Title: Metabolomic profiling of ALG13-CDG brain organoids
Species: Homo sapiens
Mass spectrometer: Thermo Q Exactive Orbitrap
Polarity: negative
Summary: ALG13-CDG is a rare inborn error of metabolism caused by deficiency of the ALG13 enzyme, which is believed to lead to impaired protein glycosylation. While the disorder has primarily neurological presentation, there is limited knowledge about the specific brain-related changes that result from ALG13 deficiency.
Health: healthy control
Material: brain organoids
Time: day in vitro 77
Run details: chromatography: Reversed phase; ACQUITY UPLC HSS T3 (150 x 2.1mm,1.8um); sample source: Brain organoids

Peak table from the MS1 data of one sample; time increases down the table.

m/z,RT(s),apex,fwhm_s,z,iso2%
345.015,2076,6.8e6,14,1,2
277.028,2076,3.0e6,13,1,-
333.054,2076,1.3e6,14,-,-
359.030,2076,1.1e6,12,-,-
403.021,2076,8.0e5,13,-,-
385.007,2076,7.9e5,9,1,-
443.014,2076,7.3e5,7,1,-
501.019,2076,7.2e5,7,-,-
373.046,2076,5.0e5,7,-,-
413.003,2077,8.2e5,12,-,-
209.004,2078,3.2e6,25,1,-
427.019,2078,2.7e6,12,1,3
649.030,2078,8.9e5,12,-,-
583.023,2078,6.9e5,10,-,-
665.025,2078,5.0e5,9,-,-
291.007,2078,4.9e6,20,1,2
373.010,2078,3.4e6,18,-,-
485.024,2078,1.9e6,11,1,-
567.028,2078,1.5e6,11,1,7
509.022,2078,9.3e5,12,-,-
415.057,2078,8.8e5,13,-,-
455.013,2079,1.8e6,17,1,-
441.034,2079,5.2e5,12,-,-
116.929,2080,4.5e6,52,-,-
497.061,2080,5.3e5,14,-,-
387.025,2081,1.6e7,17,1,2
537.017,2081,1.0e6,16,-,-
731.032,2081,6.3e5,11,1,-
469.029,2081,8.3e6,15,1,3
551.033,2081,3.2e6,14,1,4
633.036,2082,1.6e6,13,1,5
619.020,2082,5.5e5,15,1,-
130.944,2082,9.8e6,5,-,-
715.038,2082,1.0e6,13,-,-
119.035,2084,2.8e6,2,-,-
130.944,2085,8.6e6,3,-,-
119.035,2088,2.8e6,5,-,-
87.045,2088,1.0e7,3,-,-
141.020,2089,8.9e5,9,-,-
141.014,2090,1.0e6,9,-,-
142.020,2091,7.0e6,7,-,-
119.035,2091,3.1e6,5,-,-
119.035,2096,2.9e6,6,-,-
87.045,2097,8.6e6,5,-,-
399.979,2097,5.8e5,76,-,-
365.031,2098,1.3e6,10,1,12
447.035,2098,7.3e5,10,1,-
115.921,2099,1.4e7,2,-,-
283.028,2099,3.1e6,14,1,14
398.982,2099,5.6e5,37,-,-
413.984,2099,4.9e5,19,-,-
201.026,2100,1.1e7,18,1,14
202.026,2100,1.4e6,16,-,-
187.010,2100,8.0e5,17,1,-
428.000,2102,6.8e5,18,-,-
156.991,2102,1.3e6,54,-,-
381.009,2105,5.0e5,23,1,-
119.035,2105,3.0e6,12,-,-
396.981,2105,7.4e5,24,-,-
289.970,2108,5.1e5,34,-,-
263.993,2108,1.2e7,28,-,-
221.983,2108,7.2e6,27,1,-
314.978,2108,3.7e6,26,1,-
299.005,2108,2.6e6,29,1,-
303.986,2108,1.1e6,23,1,-
345.996,2108,1.0e6,28,-,-
189.957,2108,6.3e5,27,-,-
189.008,2108,5.1e5,23,-,-
221.958,2110,5.1e5,9,-,-
235.999,2110,3.8e6,24,1,-
331.980,2110,6.1e5,31,-,-
264.997,2112,8.8e5,24,1,-
233.976,2112,7.1e5,28,-,-
189.980,2112,5.2e5,35,-,-
221.958,2112,6.0e5,2,-,-
250.981,2113,5.4e5,28,-,-
261.998,2114,7.9e5,25,-,-
249.978,2115,8.8e6,26,1,2
87.045,2115,7.4e6,4,-,-
119.035,2115,3.2e6,5,-,-
291.988,2115,2.6e6,28,1,-
230.980,2115,2.1e6,28,1,12
218.960,2115,1.8e6,28,1,-
202.987,2115,1.4e6,41,-,-
235.963,2115,1.2e6,28,-,-
103.920,2115,8.3e5,28,-,-
390.964,2115,8.0e5,21,-,-
239.949,2115,6.5e5,24,-,-
207.968,2116,4.0e6,28,1,2
231.978,2116,1.2e6,27,1,-
221.958,2116,8.3e5,4,-,-
247.983,2116,5.5e5,26,-,-
174.970,2116,5.2e5,29,-,-
119.035,2119,2.8e6,2,-,-
119.035,2122,3.1e6,2,-,-
87.045,2122,7.1e6,6,-,-
115.921,2123,8.2e6,6,-,-
119.035,2123,3.2e6,5,-,-
87.045,2124,6.4e6,5,-,-
87.045,2128,6.4e6,7,-,-
